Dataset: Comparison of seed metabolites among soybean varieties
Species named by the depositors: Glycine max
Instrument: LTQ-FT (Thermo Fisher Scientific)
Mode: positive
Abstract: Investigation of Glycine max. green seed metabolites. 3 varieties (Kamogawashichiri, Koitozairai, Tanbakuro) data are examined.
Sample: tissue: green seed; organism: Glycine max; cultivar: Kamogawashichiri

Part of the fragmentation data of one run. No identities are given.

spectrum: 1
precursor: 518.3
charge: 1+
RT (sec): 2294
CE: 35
(184.1 456)
(185.2 25)
(258.3 14)
(500.4 1000)
(501.4 185)
END

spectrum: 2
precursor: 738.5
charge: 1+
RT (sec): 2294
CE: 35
(597.5 1000)
(598.5 346)
END

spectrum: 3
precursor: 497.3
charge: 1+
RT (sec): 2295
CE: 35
(171.2 68)
(173.2 88)
(185.1 63)
(201.2 59)
(243.4 109)
(261.2 228)
(303.4 76)
(315.2 80)
(317.4 67)
(327.3 64)
(333.3 77)
(335.3 1000)
(336.4 216)
(351.3 216)
(369.4 185)
(377.4 80)
(387.3 64)
(405.2 67)
(425.5 78)
(443.4 285)
(461.3 214)
(479.4 321)
END

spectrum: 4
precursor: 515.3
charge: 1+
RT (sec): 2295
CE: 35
(153.1 26)
(251.3 26)
(261.4 75)
(279.4 29)
(315.5 25)
(335.4 85)
(337.2 38)
(351.5 42)
(353.3 496)
(369.3 27)
(387.4 25)
(395.1 27)
(405.3 111)
(419.3 201)
(423.3 58)
(443.6 53)
(461.2 264)
(474.4 28)
(479.2 115)
(483.4 57)
(497.3 1000)
(498.3 73)
END

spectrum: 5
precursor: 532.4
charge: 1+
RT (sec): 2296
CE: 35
(243.4 65)
(261.3 133)
(335.3 128)
(353.2 904)
(443.4 11)
(461.2 16)
(479.2 17)
(497.3 1000)
(514.5 36)
(515.3 51)
END

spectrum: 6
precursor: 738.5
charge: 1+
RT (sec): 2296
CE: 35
(597.5 1000)
(598.6 327)
END

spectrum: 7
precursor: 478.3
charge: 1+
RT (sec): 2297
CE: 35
(245.3 20)
(263.3 42)
(264.2 13)
(306.4 22)
(337.3 820)
(338.4 159)
(417.1 47)
(460.3 1000)
(461.2 143)
END

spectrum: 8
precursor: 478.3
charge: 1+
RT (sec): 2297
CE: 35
(155.1 12)
(245.4 23)
(263.4 55)
(264.4 10)
(306.5 20)
(337.4 832)
(338.4 121)
(417.2 46)
(460.2 1000)
(461.3 142)
END

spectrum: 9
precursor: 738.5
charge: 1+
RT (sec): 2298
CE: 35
(597.5 1000)
(598.5 299)
END

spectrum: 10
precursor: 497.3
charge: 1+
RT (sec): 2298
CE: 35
(159.2 79)
(173.2 81)
(243.3 104)
(261.3 203)
(315.2 108)
(317.3 65)
(327.5 74)
(333.2 85)
(335.4 1000)
(336.4 202)
(341.4 73)
(351.3 197)
(369.3 226)
(377.4 70)
(387.4 80)
(405.3 70)
(425.4 65)
(443.4 327)
(444.4 79)
(461.3 204)
(479.3 244)
(480.4 67)
END

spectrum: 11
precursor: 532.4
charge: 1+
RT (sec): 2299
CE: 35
(229.3 11)
(243.2 80)
(261.2 139)
(335.4 186)
(353.2 937)
(354.1 13)
(419.3 10)
(443.4 14)
(461.3 16)
(478.9 10)
(497.3 1000)
(498.2 11)
(513.7 13)
(514.9 86)
(515.7 11)
END

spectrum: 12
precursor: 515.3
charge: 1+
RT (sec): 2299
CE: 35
(175.2 31)
(237.4 33)
(251.2 36)
(262.1 136)
(267.2 60)
(335.4 72)
(352.4 53)
(353.3 171)
(358.3 86)
(369.3 39)
(381.2 37)
(405.4 37)
(419.3 65)
(443.3 62)
(455.3 78)
(461.4 286)
(467.4 37)
(473.2 78)
(480.8 78)
(495.2 43)
(497.4 1000)
(498.4 81)
END

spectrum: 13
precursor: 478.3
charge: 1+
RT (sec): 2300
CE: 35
(245.4 18)
(263.3 45)
(264.2 10)
(306.4 13)
(337.4 838)
(338.4 156)
(417.2 44)
(418.2 12)
(460.3 1000)
(461.3 148)
END

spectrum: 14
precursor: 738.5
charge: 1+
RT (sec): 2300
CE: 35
(597.5 1000)
(598.5 309)
END

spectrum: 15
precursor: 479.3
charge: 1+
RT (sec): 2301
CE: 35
(245.3 17)
(263.2 38)
(264.3 11)
(306.4 13)
(337.4 804)
(338.4 171)
(339.4 16)
(417.2 35)
(418.1 14)
(460.3 1000)
(461.2 232)
(462.4 27)
END

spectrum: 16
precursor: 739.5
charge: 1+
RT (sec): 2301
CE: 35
(597.5 1000)
(598.5 393)
(599.4 63)
END

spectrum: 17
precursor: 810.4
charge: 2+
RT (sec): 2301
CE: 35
(308.3 36)
(666.0 158)
(666.6 106)
(680.1 626)
(681.2 156)
(722.7 176)
(723.7 31)
(727.7 65)
(736.6 1000)
(737.6 188)
(788.1 185)
(789.0 78)
(793.0 83)
(794.1 41)
(994.6 43)
(1065.5 89)
(1066.5 58)
(1164.6 220)
(1165.6 124)
(1166.7 48)
(1221.6 108)
(1222.5 71)
END

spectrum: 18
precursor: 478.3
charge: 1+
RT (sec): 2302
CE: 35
(245.3 25)
(263.3 39)
(306.4 24)
(337.3 914)
(338.3 203)
(417.1 47)
(418.3 13)
(460.2 1000)
(461.3 200)
END

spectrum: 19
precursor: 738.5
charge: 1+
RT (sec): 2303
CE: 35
(597.5 1000)
(598.6 354)
END

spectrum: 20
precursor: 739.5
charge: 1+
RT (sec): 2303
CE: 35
(597.5 1000)
(598.5 427)
(599.6 82)
END

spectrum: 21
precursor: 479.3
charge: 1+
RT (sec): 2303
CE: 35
(245.3 18)
(263.4 37)
(306.4 20)
(337.3 795)
(338.3 173)
(339.4 11)
(417.1 41)
(460.3 1000)
(461.2 205)
(462.3 22)
END

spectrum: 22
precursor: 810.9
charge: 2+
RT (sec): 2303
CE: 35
(308.4 37)
(665.9 120)
(666.5 119)
(680.1 618)
(681.0 98)
(722.7 147)
(727.8 58)
(728.4 28)
(736.7 1000)
(737.6 231)
(788.1 175)
(788.9 44)
(792.8 32)
(793.6 73)
(994.6 42)
(1065.5 98)
(1066.6 42)
(1164.6 203)
(1165.5 128)
(1166.6 58)
(1221.7 81)
(1222.6 69)
END

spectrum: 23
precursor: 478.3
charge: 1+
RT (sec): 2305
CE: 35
(245.4 15)
(263.3 69)
(264.2 14)
(306.4 18)
(337.4 871)
(338.4 181)
(417.2 38)
(460.3 1000)
(461.3 161)
END

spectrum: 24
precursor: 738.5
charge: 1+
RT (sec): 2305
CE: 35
(597.5 1000)
(598.5 277)
END

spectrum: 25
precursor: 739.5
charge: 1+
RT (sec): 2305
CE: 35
(597.5 1000)
(598.5 382)
(599.6 75)
END

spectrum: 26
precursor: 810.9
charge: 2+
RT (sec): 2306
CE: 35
(308.2 40)
(665.9 102)
(666.6 116)
(679.9 385)
(680.6 372)
(722.4 113)
(723.2 135)
(727.7 44)
(736.7 1000)
(737.7 230)
(788.0 169)
(789.0 71)
(793.7 96)
(994.6 55)
(995.5 31)
(1065.5 104)
(1066.6 52)
(1164.6 206)
(1165.6 100)
(1166.7 31)
(1221.7 93)
(1222.7 57)
END

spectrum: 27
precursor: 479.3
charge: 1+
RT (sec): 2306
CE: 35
(245.3 16)
(263.3 50)
(306.4 26)
(337.3 790)
(338.3 173)
(339.5 17)
(417.3 26)
(418.2 11)
(460.3 1000)
(461.3 224)
(462.3 23)
END

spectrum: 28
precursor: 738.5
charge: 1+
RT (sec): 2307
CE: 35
(597.4 1000)
(598.4 320)
END

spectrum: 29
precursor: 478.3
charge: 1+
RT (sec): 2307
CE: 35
(245.5 12)
(263.2 70)
(306.5 13)
(337.4 929)
(338.4 171)
(417.2 54)
(460.2 1000)
(461.2 199)
END

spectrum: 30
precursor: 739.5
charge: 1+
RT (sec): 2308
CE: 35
(597.5 1000)
(598.5 421)
(599.6 60)
END

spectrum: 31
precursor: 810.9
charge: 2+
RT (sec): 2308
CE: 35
(308.3 34)
(665.9 93)
(666.7 133)
(680.1 635)
(681.1 140)
(722.7 167)
(723.6 43)
(727.8 83)
(728.6 27)
(736.7 1000)
(737.6 182)
(788.1 173)
(788.9 54)
(793.2 74)
(994.5 43)
(1065.5 86)
(1066.6 48)
(1164.6 196)
(1165.6 134)
(1166.7 33)
(1221.7 86)
(1222.7 62)
END

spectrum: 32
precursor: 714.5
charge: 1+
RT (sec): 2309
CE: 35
(516.5 26)
(534.5 104)
(552.0 25)
(573.5 1000)
(574.6 392)
(600.6 26)
(601.6 38)
(602.6 13)
(696.3 765)
(697.4 16)
END

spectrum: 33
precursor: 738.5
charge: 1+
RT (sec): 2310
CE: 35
(597.5 1000)
(598.5 313)
END

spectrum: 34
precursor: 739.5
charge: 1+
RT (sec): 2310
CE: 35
(597.5 1000)
(598.5 400)
(599.5 55)
END

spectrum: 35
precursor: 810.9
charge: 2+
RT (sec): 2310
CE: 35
(308.2 31)
(665.9 111)
(666.5 95)
(680.1 669)
(681.2 114)
(722.5 174)
(723.6 51)
(727.7 72)
(736.7 1000)
(737.5 178)
(788.2 158)
(789.2 47)
(792.7 31)
(793.6 98)
(994.5 48)
(1065.5 98)
(1066.8 46)
(1164.6 223)
(1165.6 141)
(1166.6 47)
(1221.7 72)
(1222.7 67)
END

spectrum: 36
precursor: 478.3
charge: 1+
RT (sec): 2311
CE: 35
(245.1 10)
(263.3 46)
(306.3 57)
(307.5 12)
(337.4 1000)
(338.4 235)
(350.2 10)
(417.2 23)
(460.2 959)
(461.2 185)
END

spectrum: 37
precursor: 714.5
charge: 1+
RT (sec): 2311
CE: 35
(452.2 16)
(516.5 12)
(534.4 93)
(551.8 12)
(552.4 22)
(571.6 11)
(573.5 1000)
(574.5 348)
(600.7 44)
(601.6 47)
(696.3 771)
(697.5 10)
END

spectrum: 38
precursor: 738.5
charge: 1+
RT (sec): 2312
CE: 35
(597.5 1000)
(598.5 326)
END

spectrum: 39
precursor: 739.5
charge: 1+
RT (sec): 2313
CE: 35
(597.6 1000)
(598.5 407)
(599.5 57)
END

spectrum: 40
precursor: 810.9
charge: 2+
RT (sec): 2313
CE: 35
(666.2 184)
(680.1 494)
(681.0 131)
(722.6 131)
(723.6 34)
(727.7 65)
(728.8 36)
(736.7 1000)
(737.5 186)
(787.9 78)
(788.7 75)
(793.4 59)
(794.0 48)
(994.5 50)
(1065.5 105)
(1066.6 67)
(1164.6 176)
(1165.6 122)
(1166.7 44)
(1221.6 108)
(1222.7 50)
(1223.6 28)
END

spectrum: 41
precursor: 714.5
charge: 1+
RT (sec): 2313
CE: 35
(317.5 21)
(516.4 14)
(534.4 119)
(552.0 13)
(573.5 1000)
(574.6 351)
(599.8 10)
(600.5 27)
(601.6 36)
(602.6 16)
(696.4 560)
(697.5 20)
END

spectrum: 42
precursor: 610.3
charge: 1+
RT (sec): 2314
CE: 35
(174.2 24)
(195.1 148)
(224.3 26)
(236.3 77)
(337.3 20)
(365.2 124)
(366.3 61)
(368.3 91)
(369.3 31)
(395.3 32)
(396.5 76)
(397.3 1000)
(398.3 230)
(399.4 27)
(434.4 32)
(436.2 127)
(448.3 908)
(449.3 233)
(450.4 39)
(577.3 267)
(578.4 69)
(592.3 28)
END

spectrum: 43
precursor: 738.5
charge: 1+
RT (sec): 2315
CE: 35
(597.5 1000)
(598.6 286)
END

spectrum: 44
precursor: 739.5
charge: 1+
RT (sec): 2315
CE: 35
(597.5 1000)
(598.5 399)
(599.5 72)
END

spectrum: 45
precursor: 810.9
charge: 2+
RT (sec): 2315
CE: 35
(666.2 158)
(679.8 336)
(680.6 325)
(681.5 45)
(722.8 171)
(723.6 50)
(727.7 35)
(728.7 27)
(736.6 1000)
(737.6 174)
(788.1 102)
(789.1 43)
(792.7 29)
(793.6 61)
(994.5 30)
(1065.6 71)
(1066.5 42)
(1164.6 182)
(1165.7 101)
(1166.7 41)
(1221.8 92)
(1222.9 47)
END

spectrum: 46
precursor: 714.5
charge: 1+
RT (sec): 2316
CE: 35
(516.5 20)
(534.5 96)
(552.6 13)
(573.5 1000)
(574.5 320)
(599.9 11)
(600.6 39)
(601.6 39)
(696.4 567)
END

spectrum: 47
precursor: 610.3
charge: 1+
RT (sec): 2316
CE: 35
(174.2 29)
(195.2 145)
(224.2 25)
(236.2 73)
(365.2 116)
(366.3 51)
(368.2 106)
(380.4 25)
(396.3 55)
(397.3 1000)
(398.3 246)
(399.5 45)
(434.2 27)
(436.3 130)
(437.3 27)
(448.3 971)
(449.2 226)
(450.3 37)
(577.3 211)
(578.3 94)
(591.4 25)
(592.3 48)
END

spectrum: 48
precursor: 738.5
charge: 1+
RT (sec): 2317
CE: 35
(597.5 1000)
(598.5 326)
END

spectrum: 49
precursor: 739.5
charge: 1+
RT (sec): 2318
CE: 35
(597.5 1000)
(598.5 409)
(599.6 87)
END

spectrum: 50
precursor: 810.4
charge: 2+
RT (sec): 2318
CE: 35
(666.0 175)
(666.8 115)
(680.1 1000)
(681.1 174)
(722.8 271)
(723.7 61)
(727.7 116)
(736.4 880)
(737.0 814)
(737.7 255)
(788.2 181)
(789.1 74)
(793.2 143)
(794.0 76)
(994.5 54)
(1065.6 119)
(1066.6 88)
(1164.6 343)
(1165.6 196)
(1166.6 59)
(1221.7 172)
(1222.7 104)
END

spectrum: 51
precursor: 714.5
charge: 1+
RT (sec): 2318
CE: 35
(516.3 10)
(534.5 94)
(573.4 1000)
(574.6 413)
(600.5 31)
(601.5 36)
(696.4 555)
(697.4 16)
END

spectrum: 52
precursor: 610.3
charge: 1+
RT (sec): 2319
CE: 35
(195.2 141)
(224.3 30)
(236.1 56)
(348.2 21)
(365.2 129)
(366.3 33)
(368.2 103)
(395.3 30)
(396.5 94)
(397.3 798)
(398.3 207)
(399.5 24)
(404.2 21)
(436.2 130)
(437.3 37)
(448.3 1000)
(449.3 245)
(450.3 41)
(577.3 195)
(578.3 70)
(579.6 34)
(592.5 30)
END

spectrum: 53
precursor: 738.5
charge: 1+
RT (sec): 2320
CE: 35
(597.5 1000)
(598.6 349)
END

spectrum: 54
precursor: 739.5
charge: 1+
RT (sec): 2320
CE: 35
(597.5 1000)
(598.5 368)
(599.6 63)
END

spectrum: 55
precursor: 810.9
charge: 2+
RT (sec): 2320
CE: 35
(665.9 146)
(666.6 83)
(680.1 642)
(681.2 143)
(722.5 107)
(723.1 91)
(727.7 76)
(735.9 51)
(736.7 1000)
(737.6 192)
(787.9 97)
(788.7 131)
(793.1 71)
(794.1 49)
(994.5 57)
(1065.5 78)
(1066.5 41)
(1164.6 162)
(1165.6 171)
(1166.7 34)
(1221.6 93)
(1222.7 74)
END

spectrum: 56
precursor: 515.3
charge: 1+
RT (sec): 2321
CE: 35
(243.3 102)
(261.2 140)
(285.5 27)
(293.4 43)
(335.4 47)
(353.4 622)
(354.6 21)
(369.3 31)
(371.2 146)
(377.3 35)
(395.2 56)
(403.3 23)
(419.3 85)
(423.3 50)
(437.4 66)
(443.6 27)
(459.9 44)
(461.3 121)
(479.3 244)
(480.2 31)
(497.3 1000)
(498.4 30)
END

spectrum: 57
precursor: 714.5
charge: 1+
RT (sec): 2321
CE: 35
(262.3 13)
(317.4 14)
(534.5 117)
(551.9 14)
(571.5 13)
(573.5 1000)
(574.5 347)
(600.1 16)
(600.8 35)
(601.7 26)
(694.3 15)
(696.4 562)
(697.4 17)
END

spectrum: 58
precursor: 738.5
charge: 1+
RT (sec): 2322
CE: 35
(597.5 1000)
(598.6 321)
END

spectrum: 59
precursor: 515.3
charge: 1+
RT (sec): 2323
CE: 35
(243.3 79)
(253.3 27)
(261.3 152)
(293.4 28)
(335.3 51)
(353.3 1000)
(369.3 54)
(371.2 267)
(395.3 96)
(405.5 49)
(419.4 163)
(420.4 34)
(431.4 31)
(437.4 168)
(443.3 36)
(461.3 254)
(462.4 55)
(467.5 50)
(479.2 226)
(482.6 29)
(497.2 980)
(498.2 27)
END

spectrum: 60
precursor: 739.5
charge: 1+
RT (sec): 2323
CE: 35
(597.5 1000)
(598.5 428)
(599.5 64)
END
